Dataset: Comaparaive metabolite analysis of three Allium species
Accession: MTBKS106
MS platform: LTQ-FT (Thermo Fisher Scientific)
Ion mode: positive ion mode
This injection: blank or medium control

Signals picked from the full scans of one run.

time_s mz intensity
1818 264.081 6.0e3
1820 242.074 3.8e4
1820 315.088 1.3e4
1820 315.098 9.2e3
1822 227.983 2.8e4
1822 378.043 1.3e4
1822 391.108 1.2e4
1824 142.098 4.0e4
1824 264.090 3.6e4
1824 638.605 1.2e4
1825 559.253 1.9e4
1827 382.028 1.6e4
1829 1495.655 1.6e4
1832 195.088 1.7e4
1832 381.017 1.6e4
1832 406.138 1.3e4
1834 558.919 3.3e4
1834 282.096 1.3e4
1836 381.035 3.3e4
1836 810.846 1.2e4
1836 283.104 1.1e4
1836 612.166 9.6e3
1837 536.049 1.5e4
1839 249.206 3.3e4
1841 610.260 1.4e4
1843 223.064 5.1e4
1844 1103.700 2.5e4
1846 243.071 4.9e4
1846 297.082 9.4e3
1850 419.441 2.4e4
1851 811.376 2.8e4
1851 382.029 2.0e4
1851 239.212 9.2e3
1853 578.812 1.5e4
1853 223.015 1.4e4
1853 380.025 1.2e4
1853 534.061 6.9e3
1855 242.074 3.8e4
1855 610.294 3.1e4
1857 242.077 2.2e4
1857 682.088 1.4e4
1857 284.097 1.2e4
1858 142.097 4.2e4
1858 382.028 2.3e4
1858 235.173 6.3e3
1860 612.289 1.5e4
1860 315.098 1.2e4
1865 810.432 4.1e4
1865 419.441 2.8e4
1865 382.029 1.8e4
1865 609.240 1.3e4
1867 227.983 2.1e4
1867 297.082 1.5e4
1868 142.097 3.3e4
1868 391.108 1.9e4
1868 610.303 1.3e4
1872 241.070 2.1e4
1873 223.063 4.8e4
1877 223.015 1.6e4
1878 142.097 3.5e4
1878 222.016 1.6e4
1882 317.090 3.9e4
1883 559.253 1.7e4
1883 578.812 1.6e4
1883 610.067 1.3e4
1885 818.913 2.0e4
1885 242.077 1.6e4
1887 579.118 1.4e4
1888 243.072 3.3e4
1888 610.303 1.6e4
1888 481.140 1.5e4
1888 609.310 1.3e4
1890 223.064 5.2e4
1890 558.585 4.9e4
1890 382.025 1.9e4
1893 266.232 3.3e4
1896 142.097 3.5e4
1896 609.240 8.1e3
1898 382.029 2.0e4
1898 381.017 1.4e4
1900 309.997 1.6e4
1901 198.185 1.9e4
1903 267.236 9.9e3
1907 810.845 1.4e4
1907 380.042 1.2e4
1908 242.077 1.6e4
1908 182.985 1.4e4
1908 536.049 1.4e4
1910 142.097 3.6e4
1912 376.042 4.5e4
1912 578.310 2.3e4
1912 224.186 1.9e4
1914 317.090 3.5e4
1914 610.294 3.3e4
1915 382.028 1.7e4
1915 810.344 1.4e4
1915 223.066 1.3e4
1915 266.227 7.0e3
1919 810.432 4.0e4
1921 381.035 3.7e4
1921 818.913 2.0e4
1924 195.088 1.5e4
1926 376.028 3.4e4
1926 391.284 1.5e4
1926 480.942 1.3e4
1926 811.879 1.2e4
1928 142.097 3.5e4
1928 812.418 2.5e4
1928 297.082 1.5e4
1928 222.016 1.3e4
1928 379.043 9.3e3
1930 284.097 2.1e4
1930 611.299 1.2e4
1933 264.090 4.3e4
1933 419.190 2.3e4
1935 315.089 1.8e4
1938 376.032 2.0e4
1938 378.046 1.1e4
1940 243.072 3.3e4
1942 470.356 1.6e4
1944 249.206 3.4e4
1944 347.085 2.9e4
1944 539.627 1.9e4
1945 391.108 2.2e4
1945 283.100 2.0e4
1947 242.074 4.7e4
1947 1102.660 9.5e3
1949 535.051 2.6e4
1949 464.129 2.2e4
1949 242.077 2.0e4
1949 538.148 1.4e4
1949 224.015 1.0e4
1951 142.097 3.5e4
1951 609.240 1.4e4
1951 811.450 9.9e3
1953 195.088 1.4e4
1955 540.946 4.9e4
1955 539.613 2.0e4
1955 394.373 1.6e4
1956 419.441 1.8e4
1956 381.017 1.4e4
1958 359.749 2.1e4
1958 315.088 2.0e4
1960 223.015 1.9e4
1960 536.049 1.9e4
1964 223.064 4.1e4
1964 182.985 2.2e4
1964 269.810 2.0e4
1964 359.741 1.9e4
1966 539.623 2.4e4
1966 419.190 2.0e4
1966 539.604 2.0e4
1966 382.029 1.8e4
1966 609.380 7.5e3
1967 236.184 4.8e4
1967 1124.679 1.7e4
1967 222.016 1.3e4
1969 283.104 1.7e4
1971 465.127 1.8e4
1973 223.015 1.7e4
1975 558.919 3.5e4
1975 534.061 9.1e3
1977 266.232 3.6e4
1977 470.357 2.0e4
1979 236.185 3.6e4
1979 142.098 2.8e4
1979 359.746 2.1e4
1980 241.071 2.3e4
1980 243.077 9.0e3
1986 609.310 1.9e4
1986 406.138 1.5e4
1988 195.087 1.3e4
1990 810.432 4.5e4
1990 539.615 1.9e4
1990 481.950 1.5e4
1992 559.253 2.5e4
1992 269.812 2.1e4
1992 297.082 2.1e4
1994 242.074 5.0e4
1994 376.032 2.4e4
1994 481.141 1.4e4
1996 818.411 1.9e4
1996 359.740 1.8e4
1996 811.452 9.4e3
1997 638.605 1.6e4
2001 558.919 3.4e4
2001 382.029 2.4e4
2003 223.015 2.0e4
2003 536.049 1.8e4
2003 389.116 1.5e4
2005 489.036 2.5e4
2005 379.027 8.5e3
2007 539.620 2.1e4
2007 347.085 2.0e4
2007 612.166 1.4e4
2007 629.193 1.1e4
2009 142.098 2.4e4
2009 610.304 2.0e4
2009 182.985 1.4e4
2011 264.090 4.2e4
2011 391.284 1.8e4
2013 359.748 2.2e4
2013 215.847 1.9e4
2013 481.141 1.7e4
2013 481.156 1.3e4
2013 222.016 1.3e4
2016 380.027 9.8e3
2018 625.274 1.2e4
2018 534.034 9.4e3
2020 142.097 2.9e4
2020 1132.738 1.5e4
2020 609.240 1.4e4
2020 318.089 1.1e4
2022 470.357 1.4e4
2024 223.015 1.6e4
2024 317.094 1.4e4
2026 558.920 4.6e4
2026 810.448 3.0e4
2026 378.029 2.0e4
2026 539.626 2.0e4
2030 142.097 2.9e4
2030 269.808 1.9e4
2030 309.997 1.7e4
2030 538.148 1.6e4
2030 282.095 1.2e4
2031 464.134 2.1e4
2031 612.287 1.7e4
2031 265.089 1.1e4
2033 419.191 2.0e4
2033 406.138 1.6e4
2033 389.101 7.1e3
2035 249.206 3.2e4
2035 223.015 1.8e4
2035 409.031 1.2e4
2037 579.117 1.8e4
2039 463.137 1.7e4
2041 810.845 1.3e4
2043 610.259 1.2e4
2044 539.615 2.3e4
2046 242.074 4.2e4
2046 611.167 2.5e4
2046 308.000 2.5e4
2046 389.117 1.7e4
2046 707.995 1.4e4
2048 540.947 4.5e4
2048 555.174 1.0e4
2050 359.745 1.5e4
2052 559.253 2.0e4
2054 269.812 1.8e4
2055 610.294 3.3e4
2055 534.061 1.9e4
2055 519.139 1.2e4
2057 142.097 2.4e4
2057 382.028 2.2e4
2057 481.949 1.6e4
2057 376.021 1.1e4
2059 535.051 3.1e4
2059 309.997 1.7e4
2059 1120.727 1.6e4
2059 227.983 1.0e4
2061 541.280 2.0e4
2061 481.140 1.5e4
2061 224.014 1.2e4
2063 480.157 4.3e4
2065 315.089 2.5e4
2065 538.148 1.6e4
2066 242.074 4.9e4
2066 470.357 1.3e4
2068 464.134 1.7e4
2068 282.096 1.1e4
2072 142.097 3.1e4
2072 224.015 1.5e4
2072 317.094 1.1e4
2072 463.136 8.9e3
2074 269.814 2.2e4
2074 1124.678 1.4e4
2074 1132.737 1.3e4
2074 242.071 6.7e3
2075 249.206 3.4e4
2075 539.621 2.4e4
2075 638.271 1.7e4
2075 810.845 1.2e4
2077 579.118 2.1e4
2077 382.029 2.0e4
2077 534.032 9.5e3
2079 1101.660 1.0e4
2081 481.950 2.1e4
2081 409.030 1.2e4
2083 609.310 1.4e4
2084 283.100 3.1e4
2086 243.071 5.0e4
2086 505.099 3.2e4
2086 633.977 2.6e4
2086 318.089 1.5e4
2088 818.913 1.8e4
2088 309.997 1.5e4
2090 142.097 2.4e4
2090 236.186 1.0e4
2092 228.196 2.8e4
2092 812.418 2.3e4
2092 1495.673 2.2e4
2094 282.096 1.2e4
2095 391.284 1.8e4
2095 182.985 1.3e4
2095 316.087 9.7e3
2097 317.095 1.2e4
2097 463.137 1.0e4
2099 142.097 2.1e4
2099 463.120 1.0e4
2101 558.585 4.8e4
2101 376.032 2.2e4
2101 269.812 2.0e4
2101 470.357 1.9e4
2101 381.017 1.5e4
2101 609.240 1.5e4
2101 195.088 1.2e4
2104 284.097 2.1e4
2104 223.015 2.0e4
2104 810.344 1.7e4
2104 222.016 1.6e4
2104 389.104 1.1e4
2106 536.049 2.2e4
2106 409.031 2.0e4
2108 382.028 2.2e4
2110 481.141 1.7e4
2110 236.164 1.4e4
2112 810.933 4.4e4
2112 539.628 2.3e4
2112 416.017 1.5e4
2112 391.113 1.2e4
2114 610.294 3.3e4
2114 142.097 2.7e4
2114 481.950 1.9e4
2115 818.413 1.6e4
2115 506.098 1.4e4
2117 359.743 2.0e4
2117 406.138 1.1e4
2119 236.184 5.2e4
2121 243.072 3.4e4
2121 1120.726 1.4e4
2121 380.042 1.0e4
2123 609.070 3.9e4
2123 315.089 3.0e4
2123 308.000 2.3e4
2123 1124.681 1.3e4
2124 415.017 3.2e4
2124 224.009 1.6e4
2124 625.273 8.5e3
2126 682.090 3.8e4
2126 481.157 1.4e4
2128 812.420 2.3e4
2130 539.614 2.2e4
2130 389.116 2.0e4
2133 539.622 2.7e4
2133 265.090 1.9e4
2133 391.113 1.4e4
2133 198.185 1.3e4
2135 535.051 3.6e4
2135 541.280 2.8e4
2137 389.106 1.7e4
2137 215.849 1.6e4
2137 104.168 1.6e4
2139 376.042 4.2e4
2139 282.097 1.1e4
2141 610.068 2.2e4
2141 610.259 1.3e4
2142 242.074 4.7e4
2142 269.809 2.0e4
2142 359.743 2.0e4
2144 558.919 4.0e4
2144 241.078 1.5e4
2144 810.846 1.3e4
2146 756.108 1.8e4
2146 380.036 1.8e4
2146 538.148 1.8e4
2146 556.172 1.6e4
2148 579.117 1.2e4
2150 489.036 3.9e4
2150 469.344 1.2e4
2151 359.750 2.4e4
2153 1133.740 1.6e4
2155 142.097 2.3e4
2157 309.997 2.3e4
2157 376.046 2.1e4
2157 463.136 1.2e4
2157 316.088 1.2e4
2157 811.450 1.1e4
2159 297.082 2.4e4
2159 269.813 1.7e4
2162 702.212 1.6e4
2164 578.812 1.5e4
2166 227.983 1.8e4
2168 628.213 1.3e4
2168 224.186 1.2e4
2168 534.051 7.0e3
2169 628.194 3.8e4
2169 578.311 2.6e4
2169 415.017 2.2e4
2169 539.627 2.0e4
2169 359.741 2.0e4
